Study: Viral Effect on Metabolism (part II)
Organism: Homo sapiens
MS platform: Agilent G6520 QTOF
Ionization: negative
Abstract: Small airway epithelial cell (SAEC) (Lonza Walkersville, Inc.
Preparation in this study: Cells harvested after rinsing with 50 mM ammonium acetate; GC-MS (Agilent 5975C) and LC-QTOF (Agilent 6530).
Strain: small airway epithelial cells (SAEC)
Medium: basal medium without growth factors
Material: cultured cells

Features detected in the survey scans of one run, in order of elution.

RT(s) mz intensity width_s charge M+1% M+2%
164 823.547 1.4e3 9 1 80 -
164 530.965 1.2e3 60 - - -
164 111.019 1.1e3 21 - - -
164 256.056 1.0e3 11 - - -
164 530.293 1.0e3 6 - - -
164 132.998 9.3e2 27 - - -
165 793.505 2.0e3 8 1 49 -
165 258.921 1.1e3 56 - - -
165 316.063 1.1e3 16 - - -
165 194.984 1.0e3 26 - - -
165 562.385 9.8e2 9 - - -
166 261.057 1.8e3 40 - - -
166 344.982 1.6e3 23 - - -
166 173.956 1.1e3 14 - - -
166 156.951 9.7e2 18 - - -
167 174.056 1.1e3 10 - - -
167 291.098 9.9e2 14 - - -
167 345.088 9.5e2 40 - - -
168 767.486 2.1e3 8 1 56 -
168 98.952 1.0e3 61 - - -
169 544.965 2.4e3 38 - - -
169 325.021 2.1e3 59 - - -
169 253.018 1.7e3 4 - - -
169 409.262 1.2e3 7 - - -
169 329.082 8.8e2 15 - - -
170 365.254 1.8e3 7 - - -
170 741.469 1.3e3 7 - - -
170 453.284 9.4e2 6 - - -
170 354.855 9.1e2 8 - - -
170 329.089 8.9e2 14 - - -
170 447.272 8.9e2 14 - - -
171 394.974 2.2e3 100 - - -
171 473.283 1.8e3 9 - - -
171 210.923 1.1e3 15 - - -
171 742.523 1.0e3 6 - - -
171 335.224 9.2e2 10 - - -
172 267.090 1.4e3 27 - - -
172 287.097 9.0e2 4 - - -
172 347.009 8.8e2 8 - - -
173 494.968 2.3e3 54 - - -
173 351.222 1.2e3 6 - - -
173 691.455 1.1e3 18 1 57 -
173 395.246 1.1e3 6 - - -
174 776.550 2.5e3 19 1 34 -
174 430.973 2.1e3 45 - - -
174 289.075 1.4e3 20 - - -
174 665.302 1.0e3 4 - - -
175 513.306 2.3e3 9 - - -
175 321.211 2.2e3 8 1 31 -
175 269.247 1.2e3 14 - - -
175 528.307 1.0e3 10 - - -
176 444.971 2.3e3 64 - - -
176 504.305 1.9e3 10 1 34 -
176 116.998 1.2e3 19 - - -
177 380.976 2.4e3 57 - - -
177 61.989 1.9e3 35 - - -
177 307.192 1.8e3 9 - - -
177 526.292 1.4e3 11 - - -
177 557.330 1.3e3 8 - - -
177 709.376 1.1e3 8 - - -
179 368.979 1.1e3 8 - - -
179 617.487 1.0e3 10 - - -
180 529.302 1.6e3 10 - - -
180 323.198 9.8e2 5 - - -
181 537.249 1.1e3 7 - - -
181 192.070 1.0e3 19 - - -
181 365.111 9.0e2 35 - - -
182 693.468 1.1e3 20 - - -
182 307.016 1.1e3 12 - - -
182 165.024 9.5e2 13 - - -
183 267.087 1.2e3 8 - - -
184 349.202 1.4e3 10 - - -
184 173.957 1.1e3 50 - - -
184 291.101 1.1e3 30 - - -
185 279.162 2.1e3 8 - - -
185 263.040 1.6e3 18 - - -
185 265.038 1.2e3 8 - - -
186 194.937 1.4e3 28 - - -
186 256.061 1.2e3 10 - - -
187 255.027 1.7e3 54 - - -
187 474.261 1.6e3 14 - - -
187 365.264 1.4e3 16 - - -
187 306.060 1.2e3 21 - - -
187 125.007 1.0e3 27 - - -
187 174.959 9.5e2 27 - - -
187 294.981 9.4e2 16 - - -
188 393.372 1.8e3 10 1 30 -
188 280.041 1.2e3 29 - - -
188 365.106 9.3e2 26 - - -
188 448.255 9.0e2 7 - - -
189 367.356 2.4e3 12 1 32 -
189 251.144 1.1e3 8 - - -
189 220.066 1.1e3 44 - - -
189 192.069 1.1e3 5 - - -
189 341.028 9.4e2 14 - - -
190 244.985 1.3e3 74 - - -
190 132.997 1.1e3 53 - - -
190 117.002 1.0e3 8 - - -
191 265.035 1.1e3 13 - - -
191 569.244 8.9e2 7 - - -
192 327.014 1.0e3 24 - - -
193 327.017 9.7e2 13 - - -
193 271.013 9.3e2 20 - - -
193 341.024 9.0e2 13 - - -
194 176.983 1.4e3 104 - - -
194 257.050 1.1e3 8 - - -
194 289.072 1.1e3 25 - - -
195 253.019 2.2e3 51 1 24 -
195 261.056 1.3e3 29 - - -
196 183.010 1.7e3 24 - - -
196 341.270 1.7e3 14 - - -
196 321.176 1.4e3 9 - - -
196 179.054 1.3e3 8 - - -
196 366.343 1.0e3 10 - - -
197 274.053 2.0e3 70 - - -
197 339.324 1.4e3 15 - - -
197 192.072 1.2e3 8 - - -
198 256.058 1.7e3 22 - - -
198 351.093 1.1e3 38 - - -
198 365.112 1.0e3 16 - - -
199 194.987 1.3e3 67 - - -
199 237.112 1.2e3 6 - - -
199 291.199 1.2e3 10 - - -
200 202.053 1.6e3 51 - - -
200 275.105 1.5e3 112 - - -
201 366.105 8.8e2 12 - - -
202 355.284 2.1e3 10 - - -
204 307.011 9.0e2 18 - - -
205 183.009 1.3e3 8 - - -
205 277.184 1.0e3 10 - - -
205 313.237 9.7e2 6 - - -
206 356.266 1.9e3 5 - - -
206 333.279 1.5e3 9 - - -
206 913.578 1.3e3 12 - - -
207 329.267 2.3e3 5 - - -
207 287.100 1.1e3 25 - - -
207 345.090 1.0e3 45 - - -
208 423.101 1.3e3 5 - - -
208 116.999 9.7e2 16 - - -
208 910.550 9.6e2 13 - - -
208 262.075 9.6e2 19 - - -
209 399.099 1.8e3 6 - - -
209 235.180 1.7e3 8 - - -
209 325.275 1.4e3 11 - - -
209 297.278 1.1e3 10 - - -
209 882.997 9.2e2 64 - - -
209 250.028 9.0e2 7 - - -
211 225.080 2.3e3 120 - - -
211 342.246 1.8e3 11 - - -
211 911.558 1.3e3 13 1 55 -
211 194.057 1.2e3 64 - - -
211 447.270 1.1e3 80 - - -
211 143.032 1.0e3 15 - - -
211 581.367 9.0e2 40 - - -
212 354.246 2.3e3 10 - - -
212 909.546 1.7e3 14 - - -
212 212.074 8.8e2 12 - - -
213 365.263 2.5e3 15 - - -
213 907.530 1.2e3 13 1 59 -
213 871.567 1.2e3 16 1 55 -
214 463.319 1.5e3 11 - - -
214 495.333 1.2e3 10 - - -
214 509.337 1.2e3 13 - - -
214 367.245 1.1e3 10 - - -
214 307.012 1.0e3 5 - - -
214 183.013 9.8e2 12 - - -
214 413.122 9.4e2 29 - - -
215 873.571 1.3e3 15 - - -
215 299.259 1.3e3 9 - - -
215 373.296 1.1e3 13 - - -
216 295.263 1.0e3 9 - - -
216 344.985 9.2e2 6 - - -
217 845.553 2.0e3 15 1 62 106
217 881.515 1.2e3 14 1 60 -
218 670.346 1.7e3 12 1 49 -
218 173.958 9.7e2 44 - - -
218 119.976 9.2e2 31 - - -
219 508.296 1.9e3 11 - - -
219 403.307 1.0e3 13 - - -
219 625.375 1.0e3 9 - - -
219 530.967 9.8e2 38 - - -
219 192.070 9.8e2 45 - - -
220 386.272 2.5e3 12 1 29 -
220 303.232 1.3e3 12 - - -
220 461.304 1.2e3 10 - - -
220 289.072 9.6e2 7 - - -
221 821.548 2.6e3 14 1 48 18
221 253.017 1.5e3 8 - - -
221 363.251 1.2e3 17 - - -
221 339.205 1.0e3 28 - - -
221 728.389 8.9e2 14 - - -
222 623.363 1.0e3 10 - - -
223 819.536 1.9e3 14 1 52 -
223 345.096 9.3e2 6 - - -
223 476.162 9.0e2 16 - - -
224 855.499 1.6e3 14 1 55 -
225 271.228 1.8e3 9 - - -
225 277.217 1.6e3 11 - - -
225 539.143 1.6e3 20 - - -
225 838.542 1.2e3 16 - - -
